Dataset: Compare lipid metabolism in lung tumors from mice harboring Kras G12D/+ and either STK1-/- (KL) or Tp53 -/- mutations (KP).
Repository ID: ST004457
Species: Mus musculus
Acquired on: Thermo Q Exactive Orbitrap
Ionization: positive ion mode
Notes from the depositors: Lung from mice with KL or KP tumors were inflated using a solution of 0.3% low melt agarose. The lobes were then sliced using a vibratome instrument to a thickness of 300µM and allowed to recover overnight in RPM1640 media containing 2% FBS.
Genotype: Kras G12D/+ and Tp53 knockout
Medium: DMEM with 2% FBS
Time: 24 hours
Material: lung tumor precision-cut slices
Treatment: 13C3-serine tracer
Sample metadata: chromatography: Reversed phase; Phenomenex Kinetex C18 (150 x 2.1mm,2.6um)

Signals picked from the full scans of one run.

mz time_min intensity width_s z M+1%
771.718 16.60 3.3e7 13 1 51
768.708 16.62 1.8e7 13 1 51
971.780 16.75 1.0e8 25 1 56
968.770 16.75 7.1e7 24 1 69
955.794 16.75 8.3e6 18 - -
880.718 16.79 2.3e7 12 1 66
954.791 16.79 1.2e7 18 - -
880.775 16.84 2.0e7 20 - -
834.791 16.89 8.3e6 25 - -
899.771 16.93 1.7e7 19 - -
897.765 16.96 9.9e7 27 1 54
874.785 17.00 3.5e8 19 1 59
879.741 17.00 1.5e7 20 - -
921.765 17.03 7.8e7 14 1 59
918.755 17.03 6.4e7 14 1 65
880.744 17.03 9.2e6 20 - -
718.650 17.10 9.4e6 20 1 55
944.771 17.10 1.2e8 31 1 70
949.726 17.10 8.9e6 31 1 64
904.775 17.11 8.4e6 32 1 65
797.734 17.19 9.8e7 28 - -
688.603 17.19 1.0e7 14 1 52
803.754 17.20 1.1e7 26 1 63
807.767 17.20 9.2e6 24 1 60
798.737 17.22 4.9e7 28 1 37
801.747 17.22 8.4e6 17 - -
881.781 17.24 1.3e7 18 1 50
994.786 17.24 1.2e7 26 - -
871.751 17.27 1.9e8 17 1 52
868.740 17.27 1.1e8 16 1 63
873.763 17.27 9.7e7 27 - -
877.769 17.27 1.0e7 15 1 76
876.704 17.27 8.9e6 15 1 57
995.789 17.27 8.7e6 26 1 43
879.775 17.28 1.2e7 15 - -
874.767 17.33 3.6e7 15 1 33
870.754 17.34 8.2e7 28 - -
924.802 17.34 5.6e7 28 1 67
947.780 17.36 1.9e8 17 1 60
946.777 17.36 3.3e7 32 - -
